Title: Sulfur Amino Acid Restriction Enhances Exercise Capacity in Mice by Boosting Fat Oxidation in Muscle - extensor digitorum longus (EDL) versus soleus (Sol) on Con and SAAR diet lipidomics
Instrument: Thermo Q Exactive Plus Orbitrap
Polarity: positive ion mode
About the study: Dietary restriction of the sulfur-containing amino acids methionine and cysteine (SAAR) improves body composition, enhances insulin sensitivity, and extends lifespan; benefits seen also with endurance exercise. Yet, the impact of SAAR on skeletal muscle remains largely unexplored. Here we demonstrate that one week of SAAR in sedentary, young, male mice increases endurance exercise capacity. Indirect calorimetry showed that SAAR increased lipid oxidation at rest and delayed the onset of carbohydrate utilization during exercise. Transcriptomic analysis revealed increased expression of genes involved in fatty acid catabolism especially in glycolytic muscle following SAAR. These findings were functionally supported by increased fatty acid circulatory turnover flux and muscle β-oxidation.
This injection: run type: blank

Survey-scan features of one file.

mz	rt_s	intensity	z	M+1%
448.326	476	7.5e5	1	25
358.979	476	6.8e5	-	-
540.331	476	4.5e5	1	37
532.351	476	4.0e5	1	22
732.545	476	3.8e5	1	42
488.324	476	3.7e5	1	25
360.977	476	3.0e5	-	-
359.987	476	2.9e5	-	-
316.284	477	7.0e6	1	20
338.266	477	1.1e6	1	18
298.273	477	5.4e5	1	18
642.341	479	4.9e5	1	40
612.467	479	3.4e5	1	33
595.381	479	2.9e5	1	26
400.305	479	2.8e5	1	20
590.426	480	8.8e6	1	36
688.519	480	5.1e5	1	36
614.483	482	1.0e7	1	35
301.140	482	7.1e5	1	19
400.320	482	3.3e5	1	28
619.438	482	2.6e5	-	-
644.493	483	8.1e5	1	38
454.373	483	6.9e5	1	24
574.316	483	5.9e5	1	36
397.330	483	2.6e5	1	22
546.400	485	6.8e6	1	33
258.242	485	3.3e5	-	-
692.493	485	3.1e5	1	34
551.355	485	2.4e5	1	27
372.346	486	5.4e5	1	20
443.182	486	3.2e5	1	29
438.227	486	2.6e5	1	31
600.468	487	1.1e6	1	35
410.347	487	4.9e5	1	19
286.310	489	4.3e5	1	19
702.399	489	3.9e5	1	49
648.468	489	3.2e5	1	37
507.329	489	3.0e5	1	28
502.374	490	4.1e6	1	30
672.525	490	2.6e6	1	38
293.208	490	2.9e5	-	-
430.258	492	4.0e5	1	24
746.562	492	2.9e5	1	38
413.232	492	2.7e5	1	27
604.442	493	3.3e5	1	32
533.885	493	3.1e5	-	-
312.362	495	1.1e6	1	22
702.536	495	4.8e5	1	32
349.294	495	2.9e5	1	18
458.347	496	2.1e6	1	29
398.362	496	3.9e5	1	20
463.303	496	2.8e5	1	20
324.289	496	2.8e5	1	21
512.416	498	1.9e6	1	29
730.567	498	9.6e5	1	40
403.232	499	1.8e6	1	23
425.214	499	6.6e5	1	22
329.159	499	5.2e5	1	16
448.290	499	4.1e5	1	20
490.337	499	3.7e5	1	27
476.322	499	3.5e5	1	24
502.338	499	3.2e5	1	25
361.222	499	3.1e5	1	18
560.415	499	2.9e5	1	28
409.198	499	2.5e5	1	21
658.510	501	6.6e5	1	33
399.358	502	1.2e6	1	24
414.321	502	6.5e5	1	22
468.389	504	2.2e6	1	26
311.294	505	1.1e6	1	21
475.297	505	2.7e5	1	25
799.557	505	2.5e5	2	85
369.383	507	2.7e6	1	23
490.316	507	4.9e5	1	32
430.389	507	4.3e5	1	23
777.544	507	3.2e5	2	74
400.378	508	4.9e5	1	23
424.363	510	2.3e6	1	24
755.531	510	3.0e5	2	76
336.326	511	1.4e6	1	25
570.457	511	1.3e6	1	30
377.326	511	4.8e5	1	22
376.318	511	3.9e5	-	-
407.336	511	3.4e5	1	18
429.318	511	2.9e5	1	18
392.313	513	3.4e5	1	21
733.518	513	3.0e5	2	97
717.614	513	3.0e5	1	46
363.287	513	2.6e5	1	21
381.336	514	3.5e5	1	24
711.505	516	3.2e5	2	74
526.431	517	1.4e6	1	30
380.336	517	1.0e6	1	12
385.292	517	3.6e5	1	18
363.310	519	1.1e6	1	20
689.492	519	3.2e5	2	70
667.479	522	3.3e5	2	77
344.315	523	2.6e6	1	21
366.297	523	4.7e5	1	18
482.405	525	1.6e6	1	26
